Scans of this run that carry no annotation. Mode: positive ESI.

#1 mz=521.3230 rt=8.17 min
(133.0821 12); (136.0744 4); (158.9667 9); (239.1473 11); (260.1527 10); (283.0492 15); (283.0726 6); (283.1764 5); (289.2101 11); (313.2899 10); (321.2736 3); (332.3080 6); (362.9260 9); (368.8498 7); (388.8609 10); (407.1968 8); (441.1930 10); (441.3503 100); (442.3596 13); (442.4899 4); (445.1945 7); (447.8777 10); (451.1861 10); (456.8306 6); (457.1115 9); (497.3025 4); (504.4026 4); (507.4192 25); (508.4336 13); (508.6759 4); (517.8292 18); (518.3281 16); (518.8170 14); (519.3370 11); (519.3677 13); (521.3187 8)

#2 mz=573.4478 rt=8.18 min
(131.9616 60); (172.0458 67); (192.9557 61); (279.0983 68); (283.9035 56); (301.2124 56); (329.3900 70); (332.2570 91); (339.7799 65); (357.1139 61); (370.8591 70); (371.4265 60); (381.7581 84); (386.3216 79); (388.2408 72); (425.9383 65); (431.0222 84); (446.4549 60); (475.7700 88); (543.3818 67); (543.8783 84); (553.6835 75); (570.6145 63); (570.9474 68); (571.4059 100)

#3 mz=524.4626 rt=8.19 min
(120.0654 21); (141.9334 26); (185.8887 42); (203.0370 31); (226.2541 31); (244.0412 24); (245.1400 26); (283.1705 26); (291.1560 30); (313.3073 29); (323.1526 21); (357.3321 28); (404.0179 21); (419.3711 19); (420.3703 17); (436.4190 21); (437.3467 21); (441.3512 54); (442.3378 24); (442.3688 31); (443.3651 26); (454.9520 11); (501.8085 24); (507.4247 100); (508.4305 54); (509.4401 27); (511.8452 25); (513.8419 24); (521.3767 24); (521.4312 32); (521.6176 16); (522.3361 23); (522.5999 31); (522.6545 36); (522.7819 11); (522.9594 12)

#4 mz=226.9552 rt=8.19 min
(158.9671 100); (184.9818 47); (193.1659 39); (207.0927 50); (209.1831 30)

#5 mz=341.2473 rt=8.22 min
(195.1042 15); (198.1827 17); (211.9672 5); (259.0653 5); (279.2711 19); (295.2729 20); (297.2804 14); (298.2833 18); (323.3314 10); (328.1953 15); (338.3395 20); (341.2437 100)

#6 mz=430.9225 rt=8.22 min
(131.0509 31); (158.9616 19); (226.9477 100); (227.0540 7); (227.9486 19); (294.9515 15); (362.9203 19); (363.2859 18); (363.3239 23); (367.2800 16); (389.1947 23); (413.3482 18); (413.8745 6); (417.2094 10); (428.3404 15); (429.3235 44)

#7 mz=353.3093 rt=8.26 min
(99.1260 22); (147.0795 17); (153.1635 27); (155.1454 52); (156.9454 34); (167.8141 28); (193.1907 22); (207.2187 41); (223.1393 57); (226.9491 36); (254.9112 50); (279.2678 33); (292.2335 39); (292.9211 21); (295.2660 29); (306.3637 49); (307.2527 36); (313.2473 37); (313.2958 48); (313.8676 23); (325.3027 60); (331.2990 100); (339.8788 31); (349.3520 14); (351.2127 60)

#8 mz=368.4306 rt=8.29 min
(108.0867 17); (204.8949 9); (215.8011 91); (228.7642 100); (235.1234 80); (281.8052 85); (293.2830 61); (299.1921 87); (299.2265 89); (301.2094 69); (325.0845 57); (326.1367 80); (331.3476 59); (340.8342 56); (344.1751 57); (366.1444 74); (366.4421 69)

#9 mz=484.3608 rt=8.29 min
(159.1351 32); (173.1535 32); (185.1408 31); (209.1143 26); (216.1374 38); (227.1265 38); (233.1773 26); (234.1691 29); (236.2387 26); (251.2010 35); (272.1894 32); (289.2353 29); (314.2845 30); (345.2356 28); (348.1744 26); (369.2746 38); (371.2354 26); (413.3329 33); (416.2758 26); (427.3075 33); (428.3166 26); (467.8078 29); (481.2752 69); (481.3177 32); (481.4487 30); (481.7637 100); (481.8069 40); (482.2602 81); (482.3773 94); (482.8035 40)

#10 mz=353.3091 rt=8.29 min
(111.0617 69); (115.9941 22); (119.0797 43); (177.8692 65); (231.1424 33); (252.2779 76); (280.9806 52); (293.3034 26); (313.2997 33); (313.3854 19); (314.2922 100); (331.3078 56); (332.2982 83); (351.2138 100)

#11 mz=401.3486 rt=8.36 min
(105.0704 16); (109.0988 22); (123.1184 22); (133.1006 26); (135.0619 25); (146.1039 13); (171.1206 13); (177.1241 8); (178.1268 15); (184.1186 24); (187.1503 12); (190.0613 29); (195.1130 24); (198.0235 14); (255.2169 13); (260.9209 3); (303.2613 18); (317.1987 13); (327.4033 16); (339.3038 9); (366.3241 13); (399.2074 19); (399.3054 19); (401.3445 100)

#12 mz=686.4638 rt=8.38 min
(101.8998 57); (173.1364 100); (217.1775 74); (249.1392 70); (264.0616 87); (331.0073 80); (353.2848 59); (354.2843 54); (398.2426 57); (407.2616 69); (465.2243 54); (466.2097 80); (502.8667 57); (503.1971 80); (538.3145 76); (548.1767 67); (570.4493 89); (572.3951 76); (577.4298 65); (621.4197 87); (639.4246 59); (655.3967 59); (665.5807 63); (675.9416 63); (682.4311 76); (683.5076 69); (683.9219 74); (683.9651 83); (684.6107 56); (684.6576 80)

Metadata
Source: Homo sapiens
MS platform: maXis
Preparation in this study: Skin swabs extracted in 50% ethanol, analysed by LC-MS/MS on a Bruker maXis qTOF.
Study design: Skin swab samples were collected from 17 facial spots of one volunteer every day for 10 days to map the skin surface chemistry over time. Beauty products used by the subject were also analysed to relate skin molecules to product exposure.
Run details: material: facial skin swab; time: day 4
Study: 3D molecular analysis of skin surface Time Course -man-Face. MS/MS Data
